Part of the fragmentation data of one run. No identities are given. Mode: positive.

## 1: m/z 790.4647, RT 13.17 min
mz = [664.758,763.253,775.938,776.621,782.119,784.528,784.814,786.906,787.632,787.748,788.405,788.772,788.896,790.465]
int = [3,3,3,3,3,3,4,3,3,3,5,3,3,100]

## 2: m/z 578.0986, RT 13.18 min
mz = [89.061,133.087,199.122,243.149,254.144,353.218,353.884,365.091,397.247,413.449,451.762,529.321,571.325,578.095]
int = [3,3,2,3,2,2,2,3,3,2,2,3,2,100]

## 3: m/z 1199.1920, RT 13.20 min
mz = [73.064,298.371,1038.355,1040.205,1044.272,1124.645,1127.704,1132.186,1179.961,1185.461,1188.640,1194.617,1196.956,1199.192]
int = [2,1,2,2,2,2,1,1,1,1,1,1,1,100]

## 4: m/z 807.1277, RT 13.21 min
mz = [684.867,747.971,762.604,774.266,790.760,792.278,796.866,803.429,803.923,804.184,804.923,804.980,805.043,807.127]
int = [2,2,2,2,2,2,2,3,2,3,2,3,3,100]

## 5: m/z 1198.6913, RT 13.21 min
mz = [869.515,1130.719,1131.042,1136.501,1169.373,1175.125,1190.139,1193.094,1194.111,1195.547,1195.693,1195.805,1196.910,1198.689]
int = [1,2,3,1,1,1,1,3,3,3,3,1,3,100]

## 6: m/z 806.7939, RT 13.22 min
mz = [398.227,710.023,715.257,744.083,747.069,779.149,782.075,789.824,790.123,799.906,803.481,804.465,804.925,806.794]
int = [1,1,3,1,3,3,3,3,3,3,5,5,3,100]

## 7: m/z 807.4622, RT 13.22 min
mz = [686.453,690.805,747.751,783.885,792.124,792.451,798.299,801.764,804.235,805.431,805.710,805.819,805.953,807.464]
int = [3,1,3,3,1,3,3,3,3,3,3,3,3,100]

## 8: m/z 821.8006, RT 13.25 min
mz = [654.905,795.364,802.015,809.590,811.199,813.783,817.559,818.444,818.736,818.839,819.863,819.918,820.273,821.802]
int = [2,2,2,2,2,2,2,2,5,3,2,3,3,100]

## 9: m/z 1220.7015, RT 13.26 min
mz = [827.664,904.781,982.788,1111.576,1127.813,1200.890,1202.146,1211.320,1211.849,1214.208,1215.082,1215.190,1217.964,1220.704]
int = [2,2,2,1,1,1,2,1,1,2,4,1,4,100]

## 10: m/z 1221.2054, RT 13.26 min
mz = [226.209,1008.588,1033.665,1148.003,1162.192,1178.304,1185.462,1208.270,1214.692,1214.990,1216.867,1219.570,1219.652,1221.205]
int = [1,1,3,1,2,3,2,3,3,3,3,3,4,100]

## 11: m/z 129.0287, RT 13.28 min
mz = [68.983,84.958,85.013,87.042,97.004,97.959,100.917,100.932,109.022,129.031]
int = [2,6,6,1,27,6,2,14,7,100]

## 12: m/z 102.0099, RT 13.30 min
mz = [56.004,58.020,69.984,73.030,102.010]
int = [4,3,19,1,100]

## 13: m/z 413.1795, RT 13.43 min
mz = [73.030,86.097,94.075,105.070,113.038,121.063,122.060,256.259,282.172,360.928,380.877,381.216,397.941,413.179]
int = [14,13,10,100,12,27,10,11,24,12,16,10,16,33]

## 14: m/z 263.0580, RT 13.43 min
mz = [56.966,84.961,101.005,105.069,122.079,154.948,156.890,167.090,186.884,186.903,193.019,198.851,212.988,224.917]
int = [62,91,69,38,86,66,24,18,100,49,64,82,62,54]

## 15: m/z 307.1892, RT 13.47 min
mz = [80.049,91.053,128.077,157.895,176.948,184.073,198.969,210.931,242.899,247.130,254.939,289.134,289.164,307.190]
int = [11,5,5,8,4,5,8,6,5,6,11,7,5,100]

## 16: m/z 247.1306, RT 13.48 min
mz = [171.963,182.956,183.063,189.056,214.914,214.981,215.030,215.097,221.930,229.025,229.088,230.737,247.131]
int = [1,4,3,23,7,5,5,21,1,3,6,1,100]

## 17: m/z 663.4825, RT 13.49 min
mz = [391.372,433.261,593.680,605.009,612.980,617.287,656.831,659.587,659.822,660.531,660.969,661.426,661.851,663.483]
int = [3,3,6,2,5,6,3,6,6,4,7,6,6,100]

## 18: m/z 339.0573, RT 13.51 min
mz = [57.069,71.084,85.097,112.079,133.085,179.105,195.057,205.091,249.116,293.082,293.178,307.188,320.837,339.052]
int = [26,36,22,31,28,26,37,41,22,21,100,45,21,99]

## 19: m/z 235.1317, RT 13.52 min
mz = [57.069,84.959,114.969,121.064,156.888,170.935,188.112,188.938,189.066,198.892,202.984,203.078,216.936,235.129]
int = [62,28,40,27,19,30,100,58,19,29,66,44,62,85]

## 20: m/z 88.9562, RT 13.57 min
mz = [56.942,60.971,86.955,88.953]
int = [5,2,19,100]

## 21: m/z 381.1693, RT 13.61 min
mz = [147.078,167.148,177.160,183.064,223.068,229.193,283.241,310.686,317.157,320.148,330.900,349.198,369.221,381.170]
int = [34,39,29,18,13,14,18,15,21,15,24,20,17,100]

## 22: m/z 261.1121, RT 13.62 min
mz = [84.964,86.925,152.034,154.891,180.992,182.996,183.954,196.852,199.062,215.058,226.058,240.929,243.119,250.236]
int = [16,7,20,27,33,71,100,54,14,44,16,30,13,8]

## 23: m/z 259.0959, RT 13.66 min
mz = [81.070,84.962,86.971,137.097,191.947,194.856,196.939,197.029,198.945,204.969,208.907,215.091,240.952,259.093]
int = [75,54,68,49,32,36,36,100,82,44,55,35,51,61]

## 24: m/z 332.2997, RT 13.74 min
mz = [57.070,114.073,140.913,173.940,256.265,269.104,274.274,282.259,314.287,332.298]
int = [8,11,4,4,14,5,16,100,6,84]

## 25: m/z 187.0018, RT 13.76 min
mz = [78.983,103.946,121.135,139.993,150.048,154.978,155.002,155.069,155.125,168.955,179.858,187.001]
int = [7,4,1,3,16,13,23,1,16,23,3,100]

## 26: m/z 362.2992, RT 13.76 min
mz = [57.070,88.073,102.091,114.070,256.265,282.261,300.271,300.289,318.301,326.285,344.295]
int = [7,7,8,5,100,58,44,32,15,12,49]

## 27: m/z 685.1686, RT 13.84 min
mz = [89.062,286.183,522.144,594.172,595.171,638.161,639.163]
int = [5,4,21,4,43,8,100]

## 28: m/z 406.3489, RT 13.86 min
mz = [89.060,90.977,256.264,280.942,290.978,292.222,300.289,309.153,344.315,348.865,375.086,388.319,406.351]
int = [3,2,8,2,2,2,30,4,20,1,2,6,100]

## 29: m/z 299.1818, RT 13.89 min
mz = [95.084,98.103,121.063,123.118,137.131,175.104,194.155,218.869,253.076,253.142,256.264,267.143,281.057,299.185]
int = [21,6,19,12,24,8,7,29,5,5,4,12,12,100]

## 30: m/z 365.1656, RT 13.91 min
mz = [109.100,153.092,215.038,221.014,253.201,255.106,259.064,271.138,277.077,305.173,321.258,333.139,333.208,355.085]
int = [10,9,8,22,9,25,20,100,56,9,10,97,16,8]

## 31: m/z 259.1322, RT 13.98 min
mz = [84.961,97.099,138.127,139.110,167.018,170.960,194.860,195.198,210.920,212.915,213.209,223.186,240.999,259.132]
int = [100,21,53,20,34,51,16,39,27,19,27,21,21,30]

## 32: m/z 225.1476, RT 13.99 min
mz = [123.118,174.966,178.950,192.938,192.990,193.035,194.251,225.147]
int = [4,1,4,7,2,7,1,100]

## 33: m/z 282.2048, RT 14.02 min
mz = [84.957,88.976,122.070,166.076,192.925,214.095,217.970,232.013,232.981,236.853,250.182,269.082,282.205]
int = [11,20,4,7,7,14,2,7,5,7,30,3,100]

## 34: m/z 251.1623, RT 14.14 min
mz = [58.065,84.959,95.085,142.982,146.934,172.974,181.118,198.974,200.962,214.941,218.933,232.949,233.887,251.164]
int = [24,26,16,16,16,26,17,17,38,13,24,31,18,100]

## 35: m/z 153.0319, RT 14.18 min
mz = [88.951,118.979,120.982,133.022,135.021,135.114,135.130,144.974,153.032]
int = [5,5,43,8,26,10,3,4,100]

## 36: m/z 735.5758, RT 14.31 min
mz = [184.069,184.089,214.121,467.790,579.910,705.386,714.609,715.428,717.228,721.036,723.258,733.482,733.560,735.581]
int = [2,2,5,3,4,2,5,5,4,5,3,3,6,100]

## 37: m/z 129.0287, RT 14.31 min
mz = [84.957,97.004,109.025,111.116,113.977,129.031]
int = [6,43,19,6,2,100]

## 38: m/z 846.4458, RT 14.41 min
mz = [144.074,415.219,432.238,817.686,843.262,843.868,844.583,844.835,846.453]
int = [4,6,77,7,7,7,5,4,100]

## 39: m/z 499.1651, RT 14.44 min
mz = [83.062,112.060,323.872,365.084,430.760,468.165,477.713,479.031,480.797,485.285,485.327,488.255,492.675,499.166]
int = [1,1,2,1,7,4,7,1,1,4,1,1,7,100]

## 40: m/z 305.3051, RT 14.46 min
mz = [61.038,74.931,272.875,272.909,272.963,273.092,288.224,305.304]
int = [1,1,1,3,1,3,4,100]

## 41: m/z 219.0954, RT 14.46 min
mz = [115.108,135.080,135.110,142.980,176.077,176.114,186.826,186.997,203.078,206.075,209.994,219.095]
int = [6,22,2,15,26,2,3,6,4,5,11,100]

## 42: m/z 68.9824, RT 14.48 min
mz = [68.981,69.067]
int = [100,13]

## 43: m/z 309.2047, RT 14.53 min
mz = [167.094,221.132,249.187,265.164,276.945,276.971,277.103,277.201,277.923,277.987,291.156,293.053,300.374,309.204]
int = [3,4,2,5,4,4,5,2,3,2,3,3,4,100]

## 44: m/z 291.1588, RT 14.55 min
mz = [235.043,244.981,245.091,258.925,259.031,260.023,260.181,269.145,282.887,291.157]
int = [2,4,4,2,6,4,4,6,3,100]

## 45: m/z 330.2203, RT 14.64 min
mz = [253.137,257.177,277.222,285.161,294.219,297.155,297.913,299.009,313.147,313.239,314.364,330.219]
int = [4,3,3,63,4,5,3,4,3,4,8,100]

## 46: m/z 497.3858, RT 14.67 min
mz = [211.981,252.192,259.112,277.180,405.857,413.268,450.854,458.762,465.176,465.875,466.022,478.894,479.328,497.384]
int = [3,2,3,2,3,4,2,7,2,2,4,2,2,100]

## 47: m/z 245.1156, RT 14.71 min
mz = [58.073,96.090,110.105,151.143,152.149,153.125,154.130,171.915,192.185,194.019,209.190,210.193,213.027,245.115]
int = [8,4,6,1,2,6,22,2,19,1,4,8,1,100]

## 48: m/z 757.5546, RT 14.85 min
mz = [543.990,552.500,573.493,629.965,676.682,726.875,734.747,746.267,749.269,750.393,750.974,751.703,754.997,757.558]
int = [1,2,2,7,7,2,3,1,2,7,7,3,4,100]

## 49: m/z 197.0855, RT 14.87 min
mz = [57.067,57.076,95.017,113.101,139.107,150.047,161.133,165.005,166.946,197.086]
int = [5,2,4,2,1,1,2,6,3,100]

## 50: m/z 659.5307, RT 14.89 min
mz = [161.118,175.095,329.163,419.046,497.384,498.385,545.294,556.176,615.487,639.363,641.037,642.512,657.862,659.531]
int = [3,2,3,5,3,20,6,7,2,2,4,4,8,100]

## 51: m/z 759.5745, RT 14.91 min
mz = [104.106,124.998,184.076,639.309,727.513,733.044,741.840,753.589,755.302,755.416,756.446,756.869,759.576]
int = [2,1,7,2,1,1,3,5,1,1,3,1,100]

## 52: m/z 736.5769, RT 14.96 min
mz = [185.075,441.271,558.174,635.541,715.703,720.350,722.526,722.703,729.430,732.335,732.410,733.340,733.586,736.575]
int = [3,1,1,2,6,6,6,7,6,6,2,6,6,100]

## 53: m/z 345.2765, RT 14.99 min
mz = [80.946,101.097,193.083,226.216,247.167,260.166,281.175,282.022,285.192,312.924,313.134,313.886,327.106,345.276]
int = [2,1,1,10,1,2,3,3,1,2,3,2,2,100]

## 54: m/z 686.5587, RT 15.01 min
mz = [131.080,203.198,243.150,265.118,609.330,617.953,628.207,636.963,654.995,679.261,681.348,684.411,684.834,686.560]
int = [4,1,5,1,2,8,7,2,2,1,4,7,1,100]

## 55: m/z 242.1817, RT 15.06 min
mz = [81.030,82.033,183.134,184.134,210.954,211.084,242.182]
int = [15,5,3,3,4,1,100]

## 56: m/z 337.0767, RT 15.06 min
mz = [107.068,191.144,257.151,268.896,272.835,286.927,304.921,305.065,305.141,318.979,319.210,330.293,337.077]
int = [1,2,1,3,2,4,3,2,2,1,3,1,100]

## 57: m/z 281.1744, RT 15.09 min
mz = [180.018,260.944,263.122,263.177,265.042,265.069,281.172]
int = [1,2,4,2,3,1,100]

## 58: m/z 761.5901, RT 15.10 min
mz = [97.949,98.981,184.074,496.723,551.517,703.576,729.427,730.018,738.372,751.599,756.286,758.679,759.652,761.590]
int = [1,3,7,1,1,1,2,2,2,7,1,4,7,100]

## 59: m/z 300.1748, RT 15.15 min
mz = [211.090,212.092,236.971,269.083,272.135,282.179,282.956,300.178]
int = [3,6,2,3,2,1,3,100]

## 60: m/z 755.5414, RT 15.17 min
mz = [339.290,380.232,387.080,686.177,696.487,720.919,732.636,750.128,752.415,752.515,752.547,753.216,753.336,755.540]
int = [1,1,2,4,2,4,4,9,5,1,1,5,1,100]

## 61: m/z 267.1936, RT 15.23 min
mz = [160.940,209.139,234.905,234.937,249.111,249.171,249.961,267.193]
int = [7,1,1,1,5,3,5,100]

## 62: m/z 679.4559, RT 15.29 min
mz = [79.880,121.978,146.097,643.754,656.336,656.858,662.293,668.501,669.021,669.703,669.847,671.779,675.591,679.455]
int = [2,1,7,3,5,2,2,3,1,1,8,8,7,100]

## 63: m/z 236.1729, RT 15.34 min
mz = [172.910,204.886,218.057,236.175]
int = [22,17,7,100]

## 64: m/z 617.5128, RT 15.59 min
mz = [81.031,98.064,105.067,111.072,116.065,207.033,369.389,379.109,432.186,469.256,584.815,585.976,586.343,617.513]
int = [13,5,3,3,7,2,4,6,5,7,11,2,4,100]

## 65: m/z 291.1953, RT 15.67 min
mz = [81.053,84.956,89.079,105.036,105.056,223.167,228.884,238.146,238.174,249.187,261.266,265.888,291.196]
int = [10,1,8,17,2,10,4,6,1,10,1,2,100]

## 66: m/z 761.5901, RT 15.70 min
mz = [86.096,184.073,185.077,761.586]
int = [4,100,15,11]

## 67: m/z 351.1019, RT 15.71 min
mz = [57.075,84.961,136.929,137.092,151.097,151.148,201.018,237.124,286.887,291.181,293.200,305.253,314.915,319.221]
int = [70,69,66,15,31,55,18,42,43,81,18,100,64,14]

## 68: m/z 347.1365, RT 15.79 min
mz = [143.058,216.999,218.001,235.008,291.070,315.124,318.117]
int = [5,100,5,42,17,6,5]

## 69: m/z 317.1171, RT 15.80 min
mz = [57.068,116.072,183.102,204.944,227.130,239.130,271.212,284.931,317.120]
int = [100,40,8,10,28,7,89,19,5]

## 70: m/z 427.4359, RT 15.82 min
mz = [169.086,284.960,318.954,339.344,340.347,357.352,379.000,379.210,395.407,396.434,397.715,411.022,411.755,427.436]
int = [3,1,1,12,1,2,2,1,13,1,2,4,2,100]

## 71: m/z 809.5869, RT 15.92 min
mz = [75.103,86.094,250.253,626.517,633.821,779.590,780.998,785.914,793.779,793.880,799.020,801.457,804.829,809.587]
int = [1,4,2,1,1,1,1,9,8,1,5,1,1,100]

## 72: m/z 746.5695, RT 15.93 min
mz = [145.072,322.857,452.279,491.274,503.313,552.501,574.767,663.478,732.550,734.573,735.710,736.096,746.571]
int = [5,1,1,2,2,1,1,3,1,3,1,1,100]

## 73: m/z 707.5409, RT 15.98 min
mz = [184.072,426.386,441.285,497.380,556.256,577.517,579.384,675.470,676.134,697.682,698.307,704.262,704.878,707.545]
int = [3,1,3,2,1,2,3,1,2,3,1,2,1,100]

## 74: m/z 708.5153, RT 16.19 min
mz = [184.073,211.240,272.095,478.327,579.897,582.356,661.404,661.442,663.458,668.112,681.900,686.331,691.608,708.517]
int = [2,1,4,3,2,2,2,1,3,1,2,2,1,100]

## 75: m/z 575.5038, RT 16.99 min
mz = [71.087,83.022,131.101,239.228,291.234,320.223,542.993,543.811,559.829,567.656,573.294,575.504]
int = [3,2,3,2,3,3,2,1,1,1,1,100]

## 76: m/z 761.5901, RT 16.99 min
mz = [184.074,185.077,761.585]
int = [100,12,11]

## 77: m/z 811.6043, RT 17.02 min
mz = [138.077,184.077,293.200,349.215,714.581,779.807,791.972,793.668,802.494,809.867,811.605]
int = [1,2,1,2,1,1,2,2,3,5,100]

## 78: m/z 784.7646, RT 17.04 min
mz = [146.982,184.074,186.078,360.326,447.431,601.516,725.506]
int = [8,100,7,11,83,5,10]

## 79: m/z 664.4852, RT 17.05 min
mz = [57.068,99.115,177.135,197.223,439.209,440.203,495.266,496.270,498.384,502.334,551.329,552.335,608.394,664.485]
int = [3,2,2,2,3,2,9,10,7,2,4,16,10,100]

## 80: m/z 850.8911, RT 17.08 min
mz = [57.069,184.077,425.446,426.452,502.330,599.499,723.497,782.568,783.566]
int = [4,6,100,84,5,6,5,13,5]

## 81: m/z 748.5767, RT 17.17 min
mz = [86.096,184.074,364.261,385.275,748.584]
int = [14,100,5,22,10]

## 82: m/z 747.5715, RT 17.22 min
mz = [71.086,125.002,184.074,355.980,508.287,575.440,575.504,576.292,652.993,725.633,731.925,736.577,740.516,747.573]
int = [5,1,2,1,1,1,2,1,1,2,1,1,1,100]

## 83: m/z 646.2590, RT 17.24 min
mz = [80.943,87.983,127.112,177.109,209.134,262.251,317.006,371.161,402.308,448.969,476.305,502.267,518.307,646.260]
int = [15,12,15,16,9,13,17,16,12,9,10,13,9,100]

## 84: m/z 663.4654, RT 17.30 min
mz = [57.068,94.063,175.131,277.146,305.230,327.077,383.142,439.204,495.269,497.383,551.330,552.331,564.861,607.392]
int = [12,8,8,8,6,7,12,11,97,15,77,8,7,100]

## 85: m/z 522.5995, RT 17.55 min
mz = [95.085,184.074,220.937,378.771,393.213,467.211,522.599]
int = [2,44,3,4,2,2,100]

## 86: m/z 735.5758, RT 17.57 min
mz = [184.074,185.078,735.576]
int = [100,11,11]

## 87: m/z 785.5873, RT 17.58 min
mz = [147.102,164.018,184.072,366.084,431.194,505.289,580.509,584.236,595.777,726.613,758.562,760.584,779.602,785.585]
int = [2,2,3,1,1,2,1,1,3,1,1,1,1,100]

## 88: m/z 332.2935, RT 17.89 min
mz = [82.067,121.106,135.079,139.114,172.114,186.923,226.989,256.995,268.888,272.921,281.934,287.006,314.860,332.289]
int = [9,16,36,29,11,32,18,37,10,8,14,30,36,100]

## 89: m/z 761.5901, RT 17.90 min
mz = [184.074,185.078,761.593]
int = [100,13,12]

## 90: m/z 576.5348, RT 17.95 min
mz = [268.028,534.129,535.334,544.224,551.186,552.995,554.358,560.323,561.262,567.346,572.341,572.441,572.544,576.534]
int = [3,7,1,1,1,2,1,1,4,3,7,2,1,100]

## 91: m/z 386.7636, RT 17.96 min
mz = [293.174,294.187,295.196,312.358,323.228,355.182,369.353,371.255,386.763]
int = [1,1,7,1,1,1,1,2,100]

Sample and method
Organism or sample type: Mus musculus
Mass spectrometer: 6545 Q-TOF LC/MS
Study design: Bronchoalveolar lavage fluid from mice with or without induced acute respiratory distress syndrome (ARDS) was profiled by untargeted LC-MS/MS. ARDS mice received sham, LPS, or engineered extracellular vesicles (IL4 or IL10) treatments, compared with healthy controls.
Treatment: ARDS, LPS
Latitude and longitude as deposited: 40.00 N, 83.02 W
Material: bronchoalveolar lavage fluid
Health: ARDS
Extract: chloroform-methanol-water (1:3:1)
Dataset: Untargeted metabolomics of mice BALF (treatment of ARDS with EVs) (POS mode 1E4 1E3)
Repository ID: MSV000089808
